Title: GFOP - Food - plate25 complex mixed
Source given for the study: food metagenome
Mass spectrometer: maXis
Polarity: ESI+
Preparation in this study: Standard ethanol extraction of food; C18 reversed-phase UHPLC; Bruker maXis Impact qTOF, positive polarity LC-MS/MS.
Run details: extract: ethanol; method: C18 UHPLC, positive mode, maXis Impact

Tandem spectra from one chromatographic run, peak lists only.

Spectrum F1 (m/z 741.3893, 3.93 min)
strong (>30%): 741.3893 230.1124 512.2848 484.2901
medium (5-30%): 337.2223 365.2170 594.3219 513.2867 485.2940 217.1328

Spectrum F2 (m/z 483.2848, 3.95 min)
strong (>30%): 215.1381 129.1020 183.1485
medium (5-30%): 211.1424 84.0817 70.0666 284.1307 308.1956 409.2385 86.0981

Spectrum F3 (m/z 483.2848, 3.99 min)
strong (>30%): 215.1380
medium (5-30%): 211.1441 183.1485 308.1954 70.0670 391.2312 129.1018 216.1423 409.2430 312.1910

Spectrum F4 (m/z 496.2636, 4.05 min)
strong (>30%): 227.1016 217.1325 141.1018 120.0806 326.1695 351.2011 204.1333 169.0965 199.1071
medium (5-30%): 245.1270

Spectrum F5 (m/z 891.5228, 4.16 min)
strong (>30%): 566.3260 891.5226 326.2058 453.2430 538.3315 567.3283
medium (5-30%): 327.2088 454.2458 340.1597 229.1534

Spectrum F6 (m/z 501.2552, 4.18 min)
strong (>30%): 230.1122 155.0804 337.2213
medium (5-30%): 213.0860 183.1480 233.1277 136.0748 70.0670 261.1221 217.1320

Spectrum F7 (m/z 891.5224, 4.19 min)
strong (>30%): 566.3259 891.5222 326.2055 453.2429 538.3315 567.3282
medium (5-30%): 340.1594 454.2457 327.2088 229.1536

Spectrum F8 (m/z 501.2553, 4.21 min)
strong (>30%): 230.1120 155.0807
medium (5-30%): 70.0665 337.2212 213.0860 183.1488 136.0748 233.1269 261.1213 217.1324

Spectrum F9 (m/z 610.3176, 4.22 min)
strong (>30%): 217.1326 227.1018 326.1698 245.1273 525.2664 129.1018
medium (5-30%): 403.2060 186.1229 143.1183 333.1781

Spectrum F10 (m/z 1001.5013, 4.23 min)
strong (>30%): 1001.5005
medium (5-30%): 594.3207 365.2168 772.3968 595.3236 337.2207 230.1125 741.3876 773.4008
weak (<5%): 744.4012

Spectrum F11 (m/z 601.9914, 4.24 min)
strong (>30%): 217.1324 227.1013 143.1171 199.1065 120.0804 326.1700 245.1274
medium (5-30%): 129.1020 171.1113 186.1235

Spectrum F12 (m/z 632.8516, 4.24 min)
strong (>30%): 209.0903 199.1066 280.1633 116.0709 169.1321 181.0971 155.0812 393.2457 308.1594 197.1265

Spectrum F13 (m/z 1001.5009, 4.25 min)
strong (>30%): 1001.4999
medium (5-30%): 594.3211 365.2165 772.3960 595.3276 337.2236 773.3977 741.3881 230.1129
weak (<5%): 744.4108

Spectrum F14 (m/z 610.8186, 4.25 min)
strong (>30%): 263.1371 217.1320 226.1534
medium (5-30%): 245.1269 389.2155 326.1684 264.1397 129.1017 70.0665 166.0855

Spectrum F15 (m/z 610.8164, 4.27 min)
strong (>30%): 263.1370 217.1317 226.1533
medium (5-30%): 245.1268 389.2147 264.1409 326.1699 70.0670 129.1003 120.0790

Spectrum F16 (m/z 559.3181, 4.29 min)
strong (>30%): 185.1641 244.0914 86.0973 213.1586
medium (5-30%): 358.1341 322.1858 435.2693 228.1329 548.3523 216.0965

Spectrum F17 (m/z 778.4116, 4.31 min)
strong (>30%): 136.0759 292.1272 421.1681 129.1008 258.1064 181.0958 778.4203
medium (5-30%): 249.1611 534.2515 277.1536

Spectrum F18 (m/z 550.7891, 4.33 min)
strong (>30%): 230.1123 337.2215
medium (5-30%): 136.0753 365.2152 183.1484 155.0800 235.1421 217.1324 252.1330 245.1267

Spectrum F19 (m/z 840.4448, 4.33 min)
strong (>30%): 244.1275 213.1588
medium (5-30%): 136.0750 185.1641 245.1282 217.1328 652.3369 840.4445 147.0755 652.8398

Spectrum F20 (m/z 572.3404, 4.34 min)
strong (>30%): 473.2726 376.2205
medium (5-30%): 474.2756 169.1328 197.1271 217.1323 245.1265 279.1688 572.3406 120.0801

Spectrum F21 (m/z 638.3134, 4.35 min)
strong (>30%): 227.1010 374.1684 638.3138 326.1692 245.1261 217.1324 491.2459
medium (5-30%): 199.1071 473.2353 445.2425

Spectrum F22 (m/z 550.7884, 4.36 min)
strong (>30%): 230.1131 183.1479 136.0751
medium (5-30%): 337.2214 235.1441 155.0790 213.0843 245.1278 365.2175 217.1340

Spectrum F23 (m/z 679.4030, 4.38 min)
strong (>30%): 213.1222
medium (5-30%): 245.1268 360.1885 214.1254 217.1319 247.1425 638.3442 263.1378 219.1475 116.0698

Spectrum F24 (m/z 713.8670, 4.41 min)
strong (>30%): 244.1276
medium (5-30%): 147.0746 245.1294 337.2212 365.2158 227.1017
weak (<5%): 130.0505 261.1205 299.1320 155.0819

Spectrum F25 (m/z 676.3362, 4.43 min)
strong (>30%): 263.1375
medium (5-30%): 226.1535 376.1669 264.1410 217.1320 120.0804 166.0854 389.2166 104.0528 201.1044

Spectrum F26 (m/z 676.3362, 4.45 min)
strong (>30%): 263.1374
medium (5-30%): 226.1536 376.1667 264.1400 217.1320 104.0531 166.0849 120.0806 229.0991 389.2158

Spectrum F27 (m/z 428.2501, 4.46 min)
strong (>30%): 298.1754 397.2409 199.1057 197.1272 263.1354 296.1945 171.1110 169.1324
medium (5-30%): 280.1626 398.2440

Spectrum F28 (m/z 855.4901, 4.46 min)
strong (>30%): 360.1898 496.3105 397.2420
medium (5-30%): 361.1931 855.4904 298.1744 263.1374 497.3124 398.2458 468.3151

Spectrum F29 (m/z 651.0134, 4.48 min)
strong (>30%): 120.0804 219.1479 247.1425 227.1013 217.1322
medium (5-30%): 169.0963 326.1693 245.1267 141.1016 199.1063

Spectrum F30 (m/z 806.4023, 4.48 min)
strong (>30%): 806.4016 491.2466 227.1013 326.1691
medium (5-30%): 169.0961 492.2502 641.3245 316.1632 542.2578 638.3135

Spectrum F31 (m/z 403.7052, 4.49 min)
strong (>30%): 120.0804 169.0962
medium (5-30%): 166.0853 141.1015 227.1013 217.1321 298.1521 245.1269 199.1066 121.0835

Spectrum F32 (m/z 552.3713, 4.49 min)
strong (>30%): 229.1532 211.1429 183.1483
medium (5-30%): 230.1562 552.3716 324.2260 212.1447 342.2375
weak (<5%): 70.0665 184.1516

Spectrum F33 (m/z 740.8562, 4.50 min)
strong (>30%): 263.1377
medium (5-30%): 217.1319 226.1554 326.1708 129.1015 261.0884 585.3231 264.1401 233.0923 245.1265

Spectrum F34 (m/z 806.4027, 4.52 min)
strong (>30%): 806.4019 491.2473 227.1013 326.1698 169.0965
medium (5-30%): 492.2503 641.3252 141.1013 316.1640 199.1065

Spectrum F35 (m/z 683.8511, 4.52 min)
strong (>30%): 219.1477 120.0806 247.1428 217.1326 227.1018 326.1690
medium (5-30%): 245.1269 480.2430 129.1015 169.0966

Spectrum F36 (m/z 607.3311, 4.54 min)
strong (>30%): 230.1125 337.2223
medium (5-30%): 365.2169 213.1591 185.1650 136.0756 155.0806 213.0865 245.1281 183.1493

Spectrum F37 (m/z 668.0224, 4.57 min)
strong (>30%): 326.2065 229.1541 473.2734
medium (5-30%): 327.2119 625.3160 340.1601 261.1217 226.1183 541.2728 233.1273

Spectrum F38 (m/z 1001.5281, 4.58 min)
strong (>30%): 326.2070
medium (5-30%): 229.1537 327.2100 1001.5292 838.9305 838.4289 781.8862 782.3904 340.1606 839.4334

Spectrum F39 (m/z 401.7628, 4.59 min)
strong (>30%): 251.1498 223.1553 110.0720 178.1343
medium (5-30%): 183.1489 211.1433 224.1572 70.0672 252.1527 86.0975

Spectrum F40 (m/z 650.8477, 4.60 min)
strong (>30%): 230.1133 337.2250 201.1230
medium (5-30%): 173.1287 300.1929 365.2181 252.1354 213.0849 120.0801 231.1158

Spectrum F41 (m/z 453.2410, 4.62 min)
strong (>30%): 120.0808 227.1018 245.1273 217.1331 166.0865 199.1081
medium (5-30%): 326.1693 143.1180 268.1654 374.1709

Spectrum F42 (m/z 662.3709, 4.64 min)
strong (>30%): 245.1133
medium (5-30%): 397.2446 496.3128 583.3229 298.1760 246.1165 455.2641 342.1808 584.3258 497.3151

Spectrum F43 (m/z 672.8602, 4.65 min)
strong (>30%): 245.1135 298.1759 397.2450 199.1075 197.1284 296.1980 171.1134 169.1340 496.3107 672.8610

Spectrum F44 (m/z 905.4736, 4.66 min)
strong (>30%): 491.2495 735.3678 326.1718 227.1021 905.4716
medium (5-30%): 736.3705 492.2529 217.1336 471.2254 245.1278

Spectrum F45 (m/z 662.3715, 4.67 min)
strong (>30%): 245.1138
medium (5-30%): 397.2452 298.1768 496.3124 583.3237 246.1172 342.1813 455.2649 296.1963 199.1084

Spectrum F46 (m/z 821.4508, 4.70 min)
strong (>30%): 736.3985 736.8986 226.1192 355.1623 737.4004
medium (5-30%): 454.2301 143.1177 727.8832 728.3911 198.1246

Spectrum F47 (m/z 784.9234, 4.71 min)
strong (>30%): 491.2171 397.2433 265.1212 583.3240 166.0540 298.1789 496.3122
medium (5-30%): 326.1715 199.1091 227.1027

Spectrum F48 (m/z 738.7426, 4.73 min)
strong (>30%): 326.2080 229.1550
medium (5-30%): 327.2105 340.1620 185.1658 213.1601 136.0766 226.1192 217.1333 245.1288

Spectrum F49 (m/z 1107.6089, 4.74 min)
strong (>30%): 326.2082
medium (5-30%): 327.2104 1107.6069 229.1549 945.0090
weak (<5%): 453.2475 944.5067 340.1629 778.4437 945.5114

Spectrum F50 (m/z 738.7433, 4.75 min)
strong (>30%): 326.2082 229.1550
medium (5-30%): 340.1618 327.2097 136.0761 185.1661 213.1598 226.1196 217.1339 230.1588

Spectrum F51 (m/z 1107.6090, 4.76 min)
strong (>30%): 326.2082
medium (5-30%): 327.2113 229.1553 1107.6105
weak (<5%): 453.2464 945.0127 944.5089 213.1604 340.1624 328.2143

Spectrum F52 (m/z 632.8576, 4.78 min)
strong (>30%): 185.1653 244.0940 86.0979 213.1606 582.3419
medium (5-30%): 469.2575 228.1353 358.1375 200.1407 120.0816

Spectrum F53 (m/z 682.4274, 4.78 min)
strong (>30%): 185.1655 231.1700 510.8036 511.3067 86.0978 213.1608 183.1495 567.3482 441.3078 404.7262

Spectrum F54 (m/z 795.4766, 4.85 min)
strong (>30%): 795.4763 231.1718 280.1674 199.1084 441.3092 326.1729 211.1451 393.2506 227.1040 209.0929

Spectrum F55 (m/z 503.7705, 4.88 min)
strong (>30%): 425.2145 351.6801 481.7558 425.7160 352.1798 482.2572 402.2117
medium (5-30%): 120.0825 402.7156 342.6750

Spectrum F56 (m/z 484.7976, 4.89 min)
strong (>30%): 397.2476 298.1780 199.1094 296.1990 197.1302
medium (5-30%): 120.0824 369.2532 70.0677 280.1683 398.2511

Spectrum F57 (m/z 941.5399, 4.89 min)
strong (>30%): 941.5388 292.1315 421.1745 136.0765
medium (5-30%): 441.3104 181.0982 730.3798 825.9563 730.9564 731.4587

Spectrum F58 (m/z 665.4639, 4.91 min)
strong (>30%): 342.2414 211.1459 183.1508 665.4638
medium (5-30%): 343.2442 324.2306 245.1880 421.2838 212.1490 455.3255

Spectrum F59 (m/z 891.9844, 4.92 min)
strong (>30%): 725.4222 475.2258 583.3275 227.1045 296.1989 326.1741 707.4117 626.3558 230.1151 726.4276

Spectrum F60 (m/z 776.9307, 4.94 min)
strong (>30%): 227.1044 475.2259 583.3280 496.3168 397.2480 326.1739 298.1791 199.1097
medium (5-30%): 455.2684 584.3308

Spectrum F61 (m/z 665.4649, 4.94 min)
strong (>30%): 342.2418 211.1459 183.1510 665.4646
medium (5-30%): 343.2441 324.2302 245.1877 212.1490 421.2844 455.3276

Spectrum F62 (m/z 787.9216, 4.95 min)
strong (>30%): 397.2476 298.1785 496.3170 199.1095 787.9202 227.1047 296.1995 475.2256 197.1306
medium (5-30%): 398.2501

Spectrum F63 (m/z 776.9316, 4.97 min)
strong (>30%): 227.1046 475.2261 583.3280 397.2473 496.3171 326.1739 298.1791 199.1096
medium (5-30%): 455.2694 584.3315

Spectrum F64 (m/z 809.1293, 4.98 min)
strong (>30%): 245.1157 583.3284 566.3351
medium (5-30%): 455.2685 453.2494 342.1845 246.1186 584.3303 197.1311 638.3566

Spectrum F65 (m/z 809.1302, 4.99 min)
strong (>30%): 245.1159 583.3284
medium (5-30%): 566.3340 455.2693 342.1859 453.2490 246.1204 584.3328 197.1312 427.2711

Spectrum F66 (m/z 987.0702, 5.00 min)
strong (>30%): 245.1156 583.3293 850.8033 850.4707 850.1417
medium (5-30%): 638.3556 340.1657 296.1987 827.4374 342.1857

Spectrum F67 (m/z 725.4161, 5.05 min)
strong (>30%): 326.2111 229.1574 340.1670
medium (5-30%): 226.1218 327.2157 453.2506 185.1667 136.0777 337.2276 213.1627

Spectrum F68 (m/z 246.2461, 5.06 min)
strong (>30%): 246.2461
medium (5-30%): 88.0789 228.2358 106.0878 70.0687
weak (<5%): 202.2161

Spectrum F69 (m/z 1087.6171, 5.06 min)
strong (>30%): 326.2114
medium (5-30%): 327.2151 229.1584 340.1675 714.8901 453.2527 715.3925 850.4731 638.3580 925.0202

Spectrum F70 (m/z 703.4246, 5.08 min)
strong (>30%): 136.0776 231.1733 227.1782 86.0987 199.1833 292.1331 421.1768 647.3459 258.1122
medium (5-30%): 181.0998

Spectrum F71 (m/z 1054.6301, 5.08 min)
strong (>30%): 1054.6306 647.3480 292.1332 227.1788 421.1772
medium (5-30%): 441.3139 518.3047 648.3510 136.0776 199.1832

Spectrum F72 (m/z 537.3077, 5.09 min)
strong (>30%): 136.0785 86.0986
medium (5-30%): 181.1001 188.0768 199.1819 211.1461 227.1786 169.1354 258.1145 70.0673

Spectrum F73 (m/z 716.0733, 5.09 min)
strong (>30%): 365.1972 478.2833 292.1351 688.4221 188.0722 199.1839 393.2424 136.0783 205.1007 86.0993

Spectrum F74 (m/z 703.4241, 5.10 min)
strong (>30%): 136.0778 292.1335 199.1838 231.1723 86.0987 227.1785 421.1778 647.3477 181.0997 70.0676

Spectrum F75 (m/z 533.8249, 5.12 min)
strong (>30%): 188.0740 211.1456 159.0952 205.0993 183.1507
medium (5-30%): 421.2871 324.2332 292.1342 136.0773 146.0599

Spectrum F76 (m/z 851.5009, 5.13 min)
strong (>30%): 437.2079 169.1360 231.1726 409.2138 338.1394 441.3133 86.0983 197.1311 550.2922 211.1472

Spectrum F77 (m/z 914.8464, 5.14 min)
strong (>30%): 583.3317 475.2280 653.3687 227.1055 453.2513 326.1749 340.1661 638.3581 584.3334 455.2698

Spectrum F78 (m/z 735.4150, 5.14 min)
strong (>30%): 583.3318 227.1053 199.1104 342.1869 455.2711 150.0616
medium (5-30%): 584.3361 326.1760 475.2272 245.1309

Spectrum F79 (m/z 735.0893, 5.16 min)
strong (>30%): 583.3301 227.1057 150.0610 455.2710 584.3332 342.1849 249.1298
medium (5-30%): 475.2276 199.1093 326.1752

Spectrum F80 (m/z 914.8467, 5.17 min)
strong (>30%): 475.2275 583.3310 653.3694 227.1056 453.2515 340.1665 326.1753 638.3580 584.3336 455.2700

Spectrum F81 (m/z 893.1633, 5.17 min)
strong (>30%): 566.3365 453.2511 475.2263 227.1050 296.2011 583.3314 340.1649 538.3417
medium (5-30%): 602.3464 567.3416

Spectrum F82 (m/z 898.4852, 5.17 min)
strong (>30%): 453.2499 898.4869 340.1660 566.3367 226.1207 475.2284 227.1055 583.3318 538.3431
medium (5-30%): 326.1771

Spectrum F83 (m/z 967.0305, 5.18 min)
strong (>30%): 583.3307 475.2275 227.1053 326.1750 638.3574 455.2708 584.3335 235.1468 342.1857 263.1418

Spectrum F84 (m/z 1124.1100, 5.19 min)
strong (>30%): 583.3298 475.2286 227.1057 326.1752 638.3584 1057.5492 197.1309 730.9616 169.1357 731.4622

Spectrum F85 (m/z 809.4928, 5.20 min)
strong (>30%): 473.2812
medium (5-30%): 474.2854 376.2274 751.4410 342.1859 245.1309 638.3564 217.1359 475.2875
weak (<5%): 360.1941

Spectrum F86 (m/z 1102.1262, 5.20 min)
strong (>30%): 475.2275 1057.5474 583.3303 227.1054 326.1749
medium (5-30%): 476.2303 1058.5503 584.3334 455.2709 1046.6331

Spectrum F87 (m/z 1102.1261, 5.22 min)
strong (>30%): 475.2273 326.1745 583.3303 227.1054 1057.5471
medium (5-30%): 476.2307 1058.5513 584.3328 455.2701 342.1856

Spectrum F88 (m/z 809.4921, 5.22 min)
strong (>30%): 473.2812 474.2844
medium (5-30%): 376.2267 245.1311 751.4416 342.1869 638.3562 217.1363 475.2883
weak (<5%): 279.1745

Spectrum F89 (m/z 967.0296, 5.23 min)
strong (>30%): 583.3317 475.2268 227.1048 326.1736 638.3560 263.1418 340.1665 249.1294 342.1844 455.2686

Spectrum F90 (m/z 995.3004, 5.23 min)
strong (>30%): 583.3303 475.2275 227.1055 638.3574 326.1755 455.2696 584.3336 213.1625 945.0186
medium (5-30%): 944.5175

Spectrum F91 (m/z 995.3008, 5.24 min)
strong (>30%): 583.3302 475.2279 227.1053 638.3584 326.1750 455.2702 584.3330 213.1624
medium (5-30%): 944.5169 945.0185

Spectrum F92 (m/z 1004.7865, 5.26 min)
strong (>30%): 213.1620 185.1671 136.0777 475.2269 340.1652 376.2274
medium (5-30%): 217.1371 227.1052 245.1288 945.0155

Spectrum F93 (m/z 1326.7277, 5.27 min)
strong (>30%): 475.2275 583.3297 1057.5466 326.1751 227.1051
medium (5-30%): 476.2307 1058.5487 584.3335 455.2693 1032.6179

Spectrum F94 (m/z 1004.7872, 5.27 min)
strong (>30%): 213.1622 136.0772 185.1661 340.1641 475.2272 376.2275
medium (5-30%): 217.1355 245.1313 227.1063 296.2005

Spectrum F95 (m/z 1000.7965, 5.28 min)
strong (>30%): 213.1621 475.2274 136.0779 185.1676 583.3315 340.1656 326.1741 638.3542 227.1051 296.1992

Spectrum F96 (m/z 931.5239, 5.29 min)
strong (>30%): 231.1721 143.1199 649.3275 233.1316 649.8297 136.0774 261.1259 171.1139 779.4036 441.3121

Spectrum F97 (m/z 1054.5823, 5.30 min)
strong (>30%): 682.3557 747.8774 485.2458 821.4099 821.9146 748.3779 682.8594 969.4792 120.0823 380.1767

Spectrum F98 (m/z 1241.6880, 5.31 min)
strong (>30%): 1151.7012 1131.5829 441.3115 864.4567 1241.6896 1131.0806 730.9598 864.9583 921.5022 731.4601

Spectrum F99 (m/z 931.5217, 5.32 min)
strong (>30%): 231.1725 649.3271 143.1196 233.1310 649.8286 136.0774 613.8082 722.8622 723.3622 779.4026

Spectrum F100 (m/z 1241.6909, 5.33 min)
strong (>30%): 864.4568 441.3114 1131.5813 1151.6992 649.3290 1131.0809 1241.6902 864.9586 734.3795 730.9586

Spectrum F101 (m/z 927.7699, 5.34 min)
strong (>30%): 649.3279 231.1728 143.1189 233.1307 136.0777 649.8268 169.1354 722.8625 779.4067 245.1159

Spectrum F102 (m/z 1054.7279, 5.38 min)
strong (>30%): 747.8774 682.3555 485.2443 821.9137 969.4788 821.4119 682.8568 120.0825 748.3775 673.3484

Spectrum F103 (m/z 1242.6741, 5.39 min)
strong (>30%): 475.2265 583.3283 1057.5448 638.3571 326.1743
medium (5-30%): 227.1044 1032.6174 1058.5515 584.3309 476.2306

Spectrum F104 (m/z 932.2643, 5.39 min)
strong (>30%): 583.3278 475.2279 227.1041 340.1652 326.1735 638.3542 226.1220 453.2504 818.9375 772.4083

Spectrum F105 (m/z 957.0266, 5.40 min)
strong (>30%): 583.3290 475.2274 227.1047 340.1651 326.1746 638.3561 584.3312 455.2701 453.2495 249.1291

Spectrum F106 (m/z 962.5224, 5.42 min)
strong (>30%): 340.1640 475.2260 227.1056 583.3269 326.1743 217.1360 540.2654 235.1463 226.1205 453.2503

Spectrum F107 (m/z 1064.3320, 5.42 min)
strong (>30%): 583.3297 475.2268 227.1058 326.1726 1032.6173 340.1645 584.3329 638.3561 453.2495 1057.5417

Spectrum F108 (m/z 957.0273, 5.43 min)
strong (>30%): 583.3290 475.2266 227.1053 340.1651 326.1754 638.3568 453.2494 455.2682 249.1293 365.2220

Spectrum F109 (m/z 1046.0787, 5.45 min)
strong (>30%): 583.3289 1032.6176 340.1647 227.1046 326.1740 475.2245 638.3539 453.2492 584.3328 924.5092

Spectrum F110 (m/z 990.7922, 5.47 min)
strong (>30%): 475.2264 340.1653 227.1050 583.3288 326.1748 453.2501 213.1613 638.3574
medium (5-30%): 455.2699 584.3318

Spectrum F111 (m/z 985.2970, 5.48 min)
strong (>30%): 475.2262 583.3279 227.1050 340.1642 326.1742 453.2495 638.3536 455.2682 584.3323
medium (5-30%): 342.1841

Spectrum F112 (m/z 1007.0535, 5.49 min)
strong (>30%): 475.2254 583.3276 227.1043 300.1940 340.1651 326.1733 453.2480 638.3546 455.2693
medium (5-30%): 584.3303

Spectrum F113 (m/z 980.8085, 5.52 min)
strong (>30%): 583.3284 227.1052 457.2692 340.1655 326.1749 455.2683 638.3559 584.3314 453.2515 226.1200

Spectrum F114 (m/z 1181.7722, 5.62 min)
strong (>30%): 187.1457 120.0820 215.1406 136.0778 730.9562 441.3104
medium (5-30%): 231.1720 1151.7000 1014.5401 1014.2057

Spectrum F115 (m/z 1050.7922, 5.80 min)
strong (>30%): 187.1460 120.0822 136.0760 231.1707 233.0970 215.1390 169.1337 217.1354 86.0978 292.1311

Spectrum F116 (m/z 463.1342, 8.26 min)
strong (>30%): 299.0622 225.0436 223.0636 281.0527
medium (5-30%): 224.0663 207.0346 301.0641 300.0632 226.0396 285.0132

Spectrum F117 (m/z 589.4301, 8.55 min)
strong (>30%): 589.4304
medium (5-30%): 587.5490

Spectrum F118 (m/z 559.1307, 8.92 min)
strong (>30%): 559.1313
medium (5-30%): 357.0686 356.0735
weak (<5%): 225.0623 224.0640 223.0625 227.0396 301.0598
